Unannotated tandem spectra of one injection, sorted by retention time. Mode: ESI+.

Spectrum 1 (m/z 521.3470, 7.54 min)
m/z = 123.1052, 149.0987, 161.1307, 175.0625, 175.1058, 184.1146, 189.1102, 237.1057, 247.0864, 256.0811, 265.1068, 265.2485, 283.1107, 332.2814, 333.2976, 364.3071, 377.2588, 487.3546, 505.3021, 518.3962, 519.3616, 521.3441
Relative intensity = 14, 17, 14, 14, 14, 13, 14, 21, 22, 21, 23, 16, 20, 19, 23, 13, 25, 14, 19, 16, 67, 100

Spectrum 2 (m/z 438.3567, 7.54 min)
m/z = 95.0870, 141.1175, 159.1201, 169.0608, 183.1720, 262.2129, 265.2230, 276.2450, 278.1883, 278.2506, 292.2211, 293.2022, 297.2346, 306.2307, 320.2540, 324.2646, 402.3448, 420.3134, 420.3561, 421.3497, 436.3354, 438.3531
Relative intensity = 13, 12, 9, 10, 9, 10, 9, 10, 10, 9, 10, 20, 10, 26, 11, 22, 10, 14, 19, 10, 9, 100

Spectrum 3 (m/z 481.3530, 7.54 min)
m/z = 97.1073, 137.0574, 167.0587, 184.0773, 185.1159, 193.0751, 199.1294, 227.1084, 237.1648, 243.1465, 282.2695, 283.2590, 293.2195, 319.2232, 321.2313, 337.1650, 353.1954, 389.2312, 479.3061, 479.3511, 479.3748, 481.3513
Relative intensity = 27, 27, 31, 28, 31, 36, 27, 28, 27, 26, 27, 27, 67, 30, 34, 33, 27, 26, 33, 42, 54, 100

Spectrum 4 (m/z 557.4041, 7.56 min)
m/z = 109.0984, 135.1209, 209.1197, 227.1590, 262.2424, 265.1446, 267.1529, 275.1469, 283.1546, 287.1581, 339.2867, 340.2962, 521.3845, 522.3589, 538.4624, 539.3438, 539.3852, 540.3299, 540.4064, 554.3572, 555.3787, 555.4312
Relative intensity = 19, 14, 18, 23, 14, 53, 20, 64, 62, 19, 100, 17, 29, 15, 14, 31, 85, 15, 32, 15, 25, 15

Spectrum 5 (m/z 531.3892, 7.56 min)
m/z = 107.0510, 109.0760, 121.1003, 139.1132, 172.1308, 173.1183, 189.1050, 192.1237, 195.0373, 211.1258, 215.0373, 229.1412, 256.1353, 271.1836, 273.1416, 275.1536, 279.2172, 293.2157, 313.2741, 314.2753, 435.3420, 528.3856
Relative intensity = 33, 40, 33, 33, 57, 45, 43, 34, 36, 31, 33, 43, 39, 36, 38, 69, 56, 32, 100, 46, 38, 36

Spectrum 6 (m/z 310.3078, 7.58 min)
m/z = 99.0791, 107.0919, 109.0974, 111.1081, 117.0701, 135.0759, 141.1515, 149.1317, 163.1145, 170.1038, 215.1547, 221.0838, 222.1530, 226.1093, 227.1832, 231.1610, 257.1914, 273.2293, 291.1875, 293.2060, 308.3014, 310.3101
Relative intensity = 10, 12, 14, 11, 11, 9, 11, 14, 9, 10, 10, 10, 11, 10, 10, 14, 10, 11, 13, 20, 10, 100

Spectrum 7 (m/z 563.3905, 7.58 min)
m/z = 124.0494, 165.0831, 181.1327, 185.1365, 207.1317, 208.1123, 249.1492, 251.1228, 259.2409, 265.1297, 267.1504, 281.1295, 281.2256, 283.2672, 298.1409, 337.2369, 548.4247, 561.3116, 561.3755, 561.4310, 561.4598, 563.3917
Relative intensity = 14, 17, 37, 14, 100, 12, 30, 32, 13, 11, 38, 21, 11, 13, 48, 26, 11, 11, 33, 35, 45, 73

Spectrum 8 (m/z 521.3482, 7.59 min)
m/z = 95.0858, 111.1157, 166.1344, 183.0604, 193.1254, 197.1184, 223.1689, 226.2483, 241.1633, 244.1116, 261.1321, 277.2256, 279.2357, 280.1324, 280.2251, 329.1838, 377.2782, 394.2757, 479.3407, 518.3929, 519.2728, 519.3581
Relative intensity = 31, 35, 35, 48, 54, 40, 36, 34, 38, 36, 36, 33, 36, 37, 43, 34, 59, 32, 36, 79, 31, 100

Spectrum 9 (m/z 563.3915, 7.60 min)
m/z = 124.0520, 165.0910, 205.1160, 207.1354, 208.1412, 221.1058, 235.1301, 249.1358, 251.1251, 265.1363, 266.1484, 267.1572, 281.1452, 281.2181, 283.1693, 298.1318, 337.2254, 531.4349, 560.4299, 561.3766, 561.4507, 563.3937
Relative intensity = 14, 44, 10, 96, 25, 11, 13, 25, 44, 13, 13, 77, 11, 14, 10, 54, 13, 10, 12, 41, 60, 100

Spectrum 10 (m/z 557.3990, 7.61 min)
m/z = 110.1101, 125.0995, 224.1994, 227.1318, 227.1641, 233.0882, 237.2064, 242.2144, 250.2138, 251.1256, 260.2229, 275.1424, 277.1702, 339.2872, 340.2924, 481.3481, 521.3701, 539.3916, 540.3884, 554.3753, 555.3547, 555.3998
Relative intensity = 21, 17, 23, 22, 38, 15, 16, 44, 21, 17, 17, 46, 21, 100, 28, 16, 18, 35, 24, 33, 30, 29

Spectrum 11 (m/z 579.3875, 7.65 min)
m/z = 95.0833, 215.0677, 259.2088, 265.1415, 277.2294, 283.1610, 300.1858, 302.2055, 328.2113, 383.3101, 411.2262, 411.2985, 412.3017, 454.2915, 561.4542, 565.4200, 576.3052, 576.3767, 576.4479, 577.2834, 577.3795, 579.3834
Relative intensity = 6, 5, 6, 6, 6, 6, 5, 6, 6, 11, 5, 100, 20, 8, 6, 6, 8, 53, 4, 5, 54, 39

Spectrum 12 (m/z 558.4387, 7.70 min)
m/z = 109.0948, 127.1155, 146.1018, 155.1102, 165.0895, 171.0984, 191.1361, 201.1452, 209.1454, 227.1614, 228.1670, 242.2125, 246.1380, 249.1085, 258.1911, 276.2083, 280.1976, 301.1562, 338.2338, 339.2845, 555.3785, 555.5145
Relative intensity = 11, 18, 9, 10, 10, 14, 16, 9, 22, 100, 26, 16, 10, 10, 16, 9, 10, 16, 9, 16, 16, 10

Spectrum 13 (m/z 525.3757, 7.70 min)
m/z = 179.1421, 210.1807, 225.1056, 227.1191, 228.1950, 229.1413, 242.2186, 244.1747, 247.0586, 255.1671, 263.2117, 270.1773, 311.2643, 337.2715, 506.4167, 507.3441, 509.3299, 509.3782, 510.3658, 523.3593, 523.4608, 525.3813
Relative intensity = 27, 25, 20, 34, 25, 39, 26, 20, 20, 35, 20, 19, 19, 22, 31, 20, 20, 23, 32, 58, 31, 100

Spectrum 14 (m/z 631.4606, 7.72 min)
m/z = 94.0674, 247.1317, 251.1190, 314.2131, 317.1995, 319.1736, 319.2279, 335.2176, 337.2729, 349.1711, 351.1690, 351.2591, 353.2542, 461.3202, 613.4778, 614.4894, 615.5059, 616.4855, 617.4134, 628.4178, 629.3156, 629.4476
Relative intensity = 18, 43, 23, 20, 19, 19, 40, 53, 43, 26, 22, 22, 19, 19, 29, 24, 51, 44, 18, 25, 24, 100

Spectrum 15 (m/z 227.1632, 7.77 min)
m/z = 98.9861, 99.0436, 99.0727, 101.0576, 101.0963, 123.0751, 125.0946, 127.0752, 127.1062, 128.1105, 131.0880, 153.0862, 169.1325, 173.1334, 191.1285, 191.1625, 209.1022, 209.1420, 209.1557, 209.1925, 210.1499, 211.1045
Relative intensity = 36, 40, 36, 27, 35, 31, 31, 29, 85, 26, 35, 39, 81, 55, 50, 27, 33, 96, 78, 35, 100, 35

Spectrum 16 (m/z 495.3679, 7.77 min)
m/z = 95.0856, 98.1070, 111.0828, 131.0887, 159.1150, 182.1546, 191.0968, 197.1123, 212.1360, 213.1117, 213.1457, 215.1141, 216.1555, 263.2427, 277.2213, 295.2188, 311.2543, 321.2774, 492.3993, 493.3081, 493.3831, 495.3617
Relative intensity = 22, 13, 14, 14, 15, 22, 18, 14, 14, 16, 93, 16, 14, 14, 24, 22, 13, 29, 34, 19, 33, 100

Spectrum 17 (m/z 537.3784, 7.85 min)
m/z = 95.0932, 152.1067, 181.1239, 181.1434, 182.1146, 190.1091, 239.0973, 239.1220, 239.1610, 242.2139, 251.1977, 280.1233, 283.1507, 283.2674, 299.2302, 325.1926, 340.3033, 520.3720, 534.4081, 535.3630, 535.4364, 537.3848
Relative intensity = 28, 19, 65, 43, 19, 19, 30, 20, 19, 21, 39, 35, 31, 22, 33, 22, 21, 19, 41, 52, 32, 100

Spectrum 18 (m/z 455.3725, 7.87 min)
m/z = 95.0873, 113.0870, 123.1008, 133.0774, 155.1181, 165.0416, 167.1359, 171.0943, 172.1273, 205.1752, 206.1871, 210.1252, 242.1211, 253.1866, 279.2229, 282.2794, 298.2630, 312.2434, 435.3401, 436.3562, 453.3445, 455.3672
Relative intensity = 24, 22, 19, 30, 21, 20, 27, 22, 18, 20, 22, 18, 19, 18, 22, 42, 24, 21, 31, 20, 24, 100

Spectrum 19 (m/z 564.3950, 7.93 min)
m/z = 165.0903, 167.0685, 181.1286, 189.1226, 207.1356, 235.2128, 251.1241, 267.1584, 277.2125, 281.2309, 295.1885, 295.2253, 298.1389, 299.2289, 561.3541, 561.3948, 561.4389, 561.4932, 562.3144, 562.3718, 562.4419, 564.4005
Relative intensity = 21, 17, 34, 16, 100, 25, 39, 43, 14, 19, 20, 22, 60, 14, 16, 18, 17, 18, 17, 15, 20, 43

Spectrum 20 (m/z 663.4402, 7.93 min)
m/z = 144.1049, 157.0876, 169.0891, 265.2242, 277.2129, 293.2051, 307.1860, 341.2887, 349.2280, 353.2646, 381.1863, 416.1935, 437.2482, 475.3438, 643.4567, 644.4378, 645.4623, 648.4831, 660.4627, 661.3919, 661.4625, 661.5455
Relative intensity = 14, 17, 20, 15, 18, 18, 20, 14, 18, 36, 17, 15, 14, 19, 34, 15, 17, 14, 26, 24, 100, 37

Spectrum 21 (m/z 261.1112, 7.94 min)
m/z = 219.2143, 261.1091
Relative intensity = 12, 100

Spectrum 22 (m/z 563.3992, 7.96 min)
m/z = 83.0814, 163.1160, 181.1332, 207.1334, 233.2011, 234.1826, 235.1982, 235.2169, 237.1757, 249.1296, 249.1499, 262.1638, 262.1786, 263.1760, 278.2190, 298.1604, 299.2261, 317.2160, 561.3381, 561.4064, 561.4862, 563.3951
Relative intensity = 27, 22, 96, 79, 35, 22, 23, 34, 23, 32, 32, 26, 34, 39, 27, 27, 34, 23, 36, 100, 39, 91

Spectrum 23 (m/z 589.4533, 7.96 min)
m/z = 213.1059, 261.2216, 274.1741, 277.2299, 279.2275, 286.1972, 291.1925, 293.1526, 293.2080, 301.2600, 308.2355, 319.2272, 335.1918, 392.2874, 439.2923, 570.4314, 571.4907, 572.3914, 573.4343, 586.4251, 587.3592, 587.4260
Relative intensity = 25, 33, 23, 24, 35, 22, 48, 24, 78, 28, 28, 29, 39, 25, 33, 40, 30, 23, 33, 39, 30, 100

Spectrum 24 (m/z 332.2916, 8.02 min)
m/z = 99.0678, 149.0494, 149.0619, 171.0465, 240.2707, 264.1770, 267.1049, 295.2327, 330.2112, 330.7040, 332.2927
Relative intensity = 5, 7, 7, 4, 2, 3, 5, 3, 2, 1, 100

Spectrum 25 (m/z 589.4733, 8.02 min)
m/z = 107.0862, 217.1936, 275.2249, 280.2390, 291.1946, 293.2092, 293.2386, 306.1962, 318.2045, 319.2247, 336.2272, 477.3675, 491.3757, 491.4175, 497.4318, 537.2770, 571.4422, 571.4814, 572.4170, 572.4889, 587.4261, 589.4781
Relative intensity = 4, 5, 5, 6, 7, 5, 5, 4, 5, 8, 4, 7, 4, 5, 5, 5, 7, 6, 5, 5, 20, 100

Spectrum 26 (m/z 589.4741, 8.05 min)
m/z = 121.0941, 173.1337, 187.1440, 209.1677, 251.1951, 273.2250, 287.2230, 290.2102, 291.1801, 292.1979, 293.2175, 309.2364, 311.2659, 335.2073, 337.2245, 353.3076, 477.4022, 571.4751, 572.4739, 573.4478, 587.4268, 589.4778
Relative intensity = 4, 4, 5, 5, 3, 3, 3, 3, 5, 3, 4, 4, 4, 3, 3, 3, 3, 5, 10, 4, 16, 100

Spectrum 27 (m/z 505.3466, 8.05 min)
m/z = 95.0783, 121.0680, 150.0046, 159.1151, 193.0459, 195.1210, 209.1285, 209.2047, 214.1538, 224.1434, 225.1718, 236.1853, 246.1389, 266.0710, 296.2736, 303.2237, 341.1745, 361.2630, 362.2856, 459.3398, 503.4232, 505.3527
Relative intensity = 9, 7, 8, 9, 9, 7, 8, 6, 7, 6, 6, 7, 7, 6, 6, 9, 8, 35, 16, 6, 6, 100

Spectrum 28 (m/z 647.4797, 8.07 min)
m/z = 207.1025, 249.1341, 263.1614, 291.1906, 292.2004, 333.1981, 335.1879, 337.1024, 337.2798, 338.2697, 351.2137, 365.1967, 382.2036, 391.2129, 393.2640, 505.3388, 529.3869, 629.4797, 644.4651, 645.4340, 645.4675, 647.4741
Relative intensity = 11, 21, 11, 36, 14, 15, 11, 62, 34, 14, 14, 12, 15, 13, 13, 14, 11, 15, 11, 53, 26, 100

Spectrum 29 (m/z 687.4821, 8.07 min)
m/z = 129.0504, 135.0830, 181.1008, 184.1679, 272.1564, 290.2200, 291.1520, 307.2472, 317.2130, 333.2130, 337.0036, 337.0579, 337.1056, 367.2664, 375.2803, 376.2932, 389.2229, 684.5448, 685.4637, 685.4957, 685.5457, 687.4724
Relative intensity = 7, 7, 6, 6, 11, 6, 6, 9, 9, 7, 6, 8, 39, 8, 16, 7, 6, 7, 19, 19, 10, 100

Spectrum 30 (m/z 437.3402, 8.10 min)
m/z = 95.0887, 98.9910, 125.0992, 154.1247, 155.1154, 173.1103, 173.1347, 174.1065, 181.1195, 213.1286, 213.1561, 227.1443, 229.1525, 279.2434, 297.2339, 319.2241, 327.6538, 389.2626, 411.2560, 420.3682, 435.4229, 437.3406
Relative intensity = 2, 2, 2, 2, 2, 2, 4, 2, 2, 2, 2, 2, 2, 4, 2, 2, 2, 2, 2, 2, 2, 100

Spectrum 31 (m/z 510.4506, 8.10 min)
m/z = 96.0581, 99.1225, 130.1236, 147.1189, 163.1173, 165.1329, 213.1528, 214.1588, 227.1080, 227.1321, 244.1629, 251.2003, 266.2201, 308.1617, 412.3871, 491.3549, 491.3986, 492.3805, 507.3380, 507.4001, 508.4095, 510.4542
Relative intensity = 12, 12, 29, 13, 12, 19, 13, 14, 17, 14, 16, 18, 11, 15, 15, 23, 17, 13, 21, 21, 46, 100

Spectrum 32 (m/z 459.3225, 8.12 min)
m/z = 121.0959, 149.1412, 155.0868, 165.0845, 170.1563, 175.1170, 177.1292, 179.1414, 201.1358, 203.1733, 231.2159, 243.1672, 297.2504, 304.2203, 313.2576, 349.2144, 423.3676, 440.3592, 444.3075, 457.3035, 457.3719, 459.3234
Relative intensity = 8, 10, 7, 6, 6, 6, 7, 6, 7, 9, 17, 6, 8, 9, 6, 6, 7, 8, 6, 8, 8, 100

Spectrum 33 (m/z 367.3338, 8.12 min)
m/z = 95.0877, 98.1003, 113.0912, 133.1089, 138.1387, 145.0975, 159.1168, 165.1207, 167.1031, 175.1460, 182.1478, 195.1921, 217.1546, 249.2569, 255.2005, 287.2716, 289.2441, 301.2083, 331.2076, 350.9927, 365.1316, 367.3302
Relative intensity = 9, 7, 10, 6, 6, 8, 16, 6, 6, 6, 6, 6, 6, 7, 6, 10, 6, 6, 6, 6, 100, 50

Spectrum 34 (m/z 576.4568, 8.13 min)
m/z = 93.0642, 95.0840, 97.0105, 111.1200, 167.1190, 180.1253, 195.1286, 195.1477, 261.2086, 276.1988, 277.1907, 279.2212, 279.2462, 295.2155, 296.2341, 298.2525, 313.0988, 318.0561, 337.1005, 339.1099, 573.3998, 573.5010
Relative intensity = 41, 35, 37, 39, 84, 35, 59, 85, 45, 76, 52, 83, 100, 49, 65, 87, 37, 43, 52, 36, 38, 42

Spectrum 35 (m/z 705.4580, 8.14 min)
m/z = 168.1351, 225.0955, 277.0925, 277.1416, 293.1599, 313.2676, 316.1988, 336.0552, 365.1351, 374.3106, 412.2767, 424.2056, 433.2885, 449.2724, 451.2520, 523.4271, 531.3313, 573.3621, 691.5360, 703.3156, 703.4525, 703.6051
Relative intensity = 20, 30, 19, 19, 20, 25, 21, 24, 72, 20, 20, 33, 27, 24, 21, 21, 25, 21, 22, 21, 100, 29

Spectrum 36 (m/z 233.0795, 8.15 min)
m/z = 127.1132, 191.1585, 201.1225, 233.0783
Relative intensity = 11, 16, 16, 100

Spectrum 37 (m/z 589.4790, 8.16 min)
m/z = 185.1299, 195.1368, 199.1344, 201.1712, 205.1586, 207.1056, 207.1322, 233.1838, 241.1444, 249.1137, 278.2050, 290.2059, 291.1912, 305.1413, 308.1951, 319.2157, 393.2731, 421.3293, 572.4955, 573.4535, 587.4232, 589.4792
Relative intensity = 8, 10, 8, 7, 9, 7, 19, 9, 8, 11, 8, 7, 17, 9, 9, 22, 7, 7, 11, 9, 80, 100

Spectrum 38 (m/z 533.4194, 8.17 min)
m/z = 148.1221, 187.1554, 217.1468, 223.1811, 233.2012, 239.1788, 250.1410, 251.1220, 251.1793, 251.2074, 255.2218, 257.1281, 265.2488, 269.2296, 271.2015, 277.1580, 281.1751, 315.2455, 321.2494, 333.2706, 516.4766, 533.4189
Relative intensity = 10, 11, 11, 10, 17, 11, 13, 12, 11, 25, 11, 10, 10, 11, 10, 10, 10, 13, 14, 14, 11, 100

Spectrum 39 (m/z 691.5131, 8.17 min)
m/z = 95.0462, 117.0884, 165.0982, 309.2044, 310.1928, 354.2332, 378.2247, 381.1969, 392.2665, 393.2251, 407.3178, 447.2761, 489.3381, 503.2410, 505.3656, 564.3631, 688.4486, 688.4756, 688.5103, 689.3998, 689.4902, 691.5060
Relative intensity = 3, 8, 3, 4, 5, 5, 3, 4, 3, 3, 4, 4, 3, 4, 6, 4, 4, 4, 4, 5, 22, 100

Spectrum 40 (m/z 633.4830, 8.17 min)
m/z = 175.1346, 220.1190, 221.1140, 227.1205, 237.0986, 238.1108, 249.1148, 271.1951, 277.2169, 293.2051, 337.1823, 337.2766, 339.2811, 351.2049, 351.2599, 447.3134, 477.3433, 612.4547, 615.4517, 615.4962, 631.3944, 631.4567
Relative intensity = 17, 20, 35, 19, 19, 21, 32, 19, 25, 20, 18, 17, 19, 17, 23, 19, 17, 20, 22, 28, 27, 100

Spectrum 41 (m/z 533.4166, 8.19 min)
m/z = 81.0659, 97.1009, 99.0859, 135.1089, 159.1200, 177.1408, 179.1250, 225.2451, 233.2290, 238.1816, 239.1532, 245.1329, 251.2003, 252.1988, 253.1492, 274.1854, 313.2638, 335.2154, 364.3118, 517.4650, 531.3662, 533.4227
Relative intensity = 18, 14, 12, 14, 12, 16, 17, 11, 15, 12, 12, 13, 27, 12, 19, 11, 13, 13, 19, 12, 28, 100

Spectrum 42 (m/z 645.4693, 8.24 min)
m/z = 211.1709, 230.1636, 245.1435, 249.1387, 253.1973, 287.1353, 289.1309, 291.1932, 333.1932, 335.1454, 346.2606, 347.2123, 347.2790, 349.1744, 349.1943, 349.2366, 351.2133, 493.2855, 501.2683, 643.4321, 643.4753, 645.4649
Relative intensity = 5, 6, 6, 9, 6, 5, 5, 23, 5, 5, 5, 5, 7, 8, 5, 5, 13, 6, 5, 10, 12, 100

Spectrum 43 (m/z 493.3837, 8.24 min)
m/z = 85.0581, 111.0714, 120.0909, 128.1396, 141.1193, 150.0868, 155.1007, 183.1027, 186.1561, 201.1345, 208.1777, 211.1213, 221.1152, 235.1253, 252.1694, 299.9177, 330.2480, 336.3085, 361.2335, 490.3679, 491.2002, 491.3719
Relative intensity = 52, 48, 42, 51, 53, 41, 37, 92, 47, 44, 39, 38, 45, 38, 40, 53, 38, 39, 41, 64, 55, 100

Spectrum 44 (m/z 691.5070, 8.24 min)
m/z = 101.0864, 110.0842, 115.0820, 171.1087, 189.1005, 241.1918, 250.1801, 279.1613, 279.2272, 301.1857, 335.2410, 391.2405, 397.3037, 408.2438, 409.2156, 427.3137, 441.3293, 521.3390, 688.4614, 688.5936, 689.3773, 689.4897
Relative intensity = 15, 11, 11, 23, 11, 13, 12, 12, 17, 13, 12, 12, 14, 19, 12, 11, 12, 11, 11, 11, 18, 100

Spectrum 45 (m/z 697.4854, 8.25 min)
m/z = 125.0959, 171.0995, 174.0824, 189.1128, 227.1259, 228.1320, 339.2890, 397.2194, 398.1461, 415.2331, 416.2369, 417.3520, 509.2933, 509.3810, 510.3808, 661.4808, 662.4716, 679.3739, 679.4739, 680.4813, 681.5022, 695.4766
Relative intensity = 12, 9, 8, 24, 100, 15, 9, 46, 8, 88, 17, 8, 8, 66, 26, 10, 12, 9, 49, 16, 8, 8

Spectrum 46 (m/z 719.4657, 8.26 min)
m/z = 189.0987, 202.0603, 211.0883, 213.1651, 227.1218, 229.1289, 262.2296, 293.1872, 364.2461, 437.2117, 456.3425, 531.2999, 531.3370, 531.3773, 532.3672, 671.4088, 671.4924, 717.3447, 717.4111, 717.4704, 717.5786, 719.4677
Relative intensity = 5, 5, 5, 5, 6, 4, 4, 6, 4, 16, 5, 11, 5, 4, 5, 4, 5, 11, 8, 13, 5, 100

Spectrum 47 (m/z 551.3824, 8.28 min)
m/z = 158.0738, 168.0735, 177.1676, 179.1045, 189.0667, 193.2147, 227.1057, 236.2052, 251.1621, 252.2225, 261.2401, 267.2263, 279.2238, 310.2591, 323.3013, 339.2982, 433.3990, 533.4571, 535.4744, 549.3247, 549.3632, 549.4370
Relative intensity = 44, 64, 44, 47, 57, 48, 58, 60, 56, 53, 41, 50, 38, 49, 70, 40, 39, 56, 40, 61, 100, 46

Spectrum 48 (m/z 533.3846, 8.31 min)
m/z = 95.0792, 156.1079, 167.1152, 233.2178, 234.1026, 235.1237, 239.1961, 250.1936, 251.2054, 256.1544, 269.1666, 277.1286, 285.1525, 295.1167, 339.2943, 350.2395, 446.3569, 447.3817, 452.2826, 531.3672, 531.3992, 533.3798
Relative intensity = 6, 6, 6, 5, 6, 5, 5, 8, 16, 6, 7, 5, 5, 5, 8, 5, 10, 8, 6, 8, 10, 100

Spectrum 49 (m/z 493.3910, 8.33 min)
m/z = 95.0403, 97.0667, 109.1037, 121.1049, 137.1354, 175.1491, 210.1808, 231.1988, 235.2326, 264.2386, 314.2810, 325.2334, 420.3120, 475.3630, 477.3414, 489.7793, 490.3419, 490.3989, 491.2177, 491.3515, 491.3782, 493.3945
Relative intensity = 15, 14, 22, 18, 20, 22, 15, 19, 22, 17, 18, 15, 18, 18, 14, 16, 16, 20, 18, 57, 70, 100

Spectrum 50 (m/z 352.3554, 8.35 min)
m/z = 88.1095, 99.0730, 111.0769, 170.1431, 175.0820, 184.1444, 184.1669, 199.1730, 209.1568, 217.1900, 221.2328, 239.0889, 279.2321, 283.2269, 333.1877, 334.3069, 343.3290, 349.9887, 352.3542
Relative intensity = 11, 5, 7, 5, 3, 9, 6, 4, 6, 4, 5, 5, 4, 4, 5, 3, 1, 3, 100

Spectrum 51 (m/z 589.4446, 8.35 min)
m/z = 125.0961, 131.0795, 143.0875, 227.1537, 264.2081, 274.1729, 277.2087, 279.2225, 288.1985, 289.1610, 295.2261, 306.2053, 307.2088, 308.1843, 309.2127, 320.2170, 335.1858, 366.2796, 433.3853, 587.4238, 587.4643, 589.4435
Relative intensity = 12, 11, 16, 17, 11, 11, 10, 12, 19, 12, 46, 100, 16, 10, 26, 12, 11, 11, 10, 15, 22, 89

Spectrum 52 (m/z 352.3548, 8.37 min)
m/z = 88.1120, 156.1233, 183.1681, 212.1951, 227.1300, 254.2409, 265.2520, 281.2394, 312.2954, 312.3283, 314.1827, 331.3042, 335.2228, 349.7640, 350.2613, 350.8195, 352.3576
Relative intensity = 7, 5, 7, 4, 5, 5, 7, 2, 6, 8, 4, 4, 7, 4, 7, 2, 100

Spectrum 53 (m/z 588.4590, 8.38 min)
m/z = 109.1019, 135.1191, 151.1140, 160.0759, 169.1205, 179.0802, 188.0721, 220.1277, 236.1283, 260.2081, 277.2094, 288.2007, 291.1918, 306.2061, 307.2059, 308.2048, 309.1850, 319.2178, 335.2147, 392.2924, 586.4393, 588.4609
Relative intensity = 9, 8, 9, 10, 8, 9, 9, 8, 11, 12, 9, 13, 16, 100, 20, 13, 9, 10, 23, 10, 21, 31

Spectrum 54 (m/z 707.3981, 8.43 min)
m/z = 219.1400, 234.1615, 236.1619, 251.1240, 279.2118, 288.1827, 311.2410, 326.2266, 337.1062, 353.1384, 365.1331, 366.1414, 425.2539, 475.3840, 477.2180, 703.4449, 704.4228, 704.4923, 705.3793, 705.4723, 705.4995, 705.6103
Relative intensity = 24, 23, 23, 26, 29, 26, 25, 28, 35, 24, 100, 44, 24, 30, 25, 23, 36, 30, 33, 72, 92, 33

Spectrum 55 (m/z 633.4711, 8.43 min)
m/z = 237.1072, 247.2072, 277.1389, 277.2067, 319.2180, 333.2147, 335.2133, 337.2382, 339.2488, 339.2851, 350.2314, 351.2001, 351.2527, 352.2575, 613.4841, 614.4702, 614.5051, 615.4600, 616.4724, 630.4821, 631.4554, 631.5016
Relative intensity = 31, 24, 80, 28, 45, 26, 35, 40, 25, 52, 33, 27, 53, 25, 22, 23, 25, 27, 24, 35, 100, 31

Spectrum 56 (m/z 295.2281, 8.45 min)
m/z = 93.0723, 98.1116, 107.0846, 109.0816, 121.1009, 145.1055, 151.1139, 153.0848, 163.1149, 165.1057, 179.1490, 181.1255, 183.1351, 189.1099, 242.1781, 259.1874, 261.2018, 261.2363, 277.2178, 278.2138, 279.2244, 293.2193
Relative intensity = 17, 22, 21, 32, 20, 20, 19, 18, 18, 23, 39, 24, 17, 36, 19, 19, 16, 21, 100, 17, 25, 25

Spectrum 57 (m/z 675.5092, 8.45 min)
m/z = 141.0913, 189.1086, 262.1862, 279.2298, 281.1890, 302.0013, 321.2336, 337.1088, 338.2641, 339.2860, 365.1282, 377.2798, 393.2320, 394.3127, 451.3069, 560.3726, 656.4601, 672.4755, 672.5027, 673.4664, 673.5062, 675.5167
Relative intensity = 4, 4, 4, 4, 4, 4, 5, 6, 5, 4, 13, 6, 5, 6, 4, 5, 4, 8, 7, 22, 29, 100

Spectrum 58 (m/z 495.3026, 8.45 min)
m/z = 134.0340, 135.1172, 159.0915, 199.1365, 210.0974, 212.2072, 213.1504, 214.1793, 215.0459, 251.2020, 260.2300, 263.2376, 265.0921, 267.1684, 321.2292, 477.3342, 492.3987, 492.4524, 493.3278, 493.4223, 493.4614, 495.3036
Relative intensity = 16, 20, 17, 16, 15, 20, 24, 18, 17, 27, 19, 19, 17, 16, 15, 29, 19, 17, 23, 16, 16, 100

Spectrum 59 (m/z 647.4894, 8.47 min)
m/z = 97.0857, 111.0630, 135.1189, 137.1324, 153.1077, 181.1191, 205.1665, 252.2117, 261.2242, 279.2307, 291.1890, 293.2072, 320.2222, 323.2918, 335.1901, 337.0946, 349.2030, 364.1505, 366.2557, 631.4717, 644.4476, 645.4781
Relative intensity = 11, 11, 13, 10, 11, 11, 11, 11, 11, 10, 19, 12, 11, 10, 12, 39, 10, 10, 18, 12, 28, 100

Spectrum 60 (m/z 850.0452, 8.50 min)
m/z = 179.0693, 214.1507, 225.0663, 238.9720, 245.0901, 283.2498, 302.1683, 306.2258, 309.2191, 311.3059, 359.9510, 451.2130, 533.3758, 536.3754, 547.3052, 572.5060, 808.0079, 808.9895, 846.5978, 847.4046, 847.5392, 847.6027
Relative intensity = 14, 16, 13, 15, 15, 20, 23, 15, 15, 13, 13, 14, 13, 17, 15, 15, 100, 18, 18, 21, 22, 58

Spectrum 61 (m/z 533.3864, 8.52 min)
m/z = 97.1044, 135.1192, 137.9964, 166.1325, 175.1042, 177.1308, 218.1422, 228.1971, 241.1633, 248.1264, 248.2109, 251.1712, 253.1913, 256.1885, 263.1947, 269.2118, 272.2379, 417.2782, 530.4357, 531.3360, 531.3763, 533.3888
Relative intensity = 11, 15, 19, 12, 14, 11, 17, 12, 13, 12, 14, 12, 12, 12, 12, 21, 12, 12, 18, 13, 40, 100

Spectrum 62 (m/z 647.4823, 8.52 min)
m/z = 168.1308, 181.1524, 207.0836, 225.1147, 289.1813, 291.0847, 291.2018, 309.1887, 309.2578, 333.1128, 337.1100, 337.2843, 347.2018, 365.2708, 377.2256, 449.3344, 521.3760, 591.4816, 644.4963, 645.3953, 645.4766, 647.4823
Relative intensity = 9, 12, 9, 10, 10, 9, 11, 9, 8, 12, 18, 15, 12, 9, 8, 10, 12, 10, 16, 10, 50, 100

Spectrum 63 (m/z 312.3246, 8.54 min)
m/z = 128.1170, 177.1043, 214.1375, 240.2345, 257.2819, 264.2357, 293.1308, 294.2577, 310.2388, 310.3060, 312.3283
Relative intensity = 15, 11, 4, 10, 18, 6, 3, 7, 15, 23, 100

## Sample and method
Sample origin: Homo sapiens
Mass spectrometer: maXis
Clinical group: deceased
Extract: 80% methanol
Method: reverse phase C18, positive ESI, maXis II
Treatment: decomposition of donor body outdoors
Material: skin swab
Data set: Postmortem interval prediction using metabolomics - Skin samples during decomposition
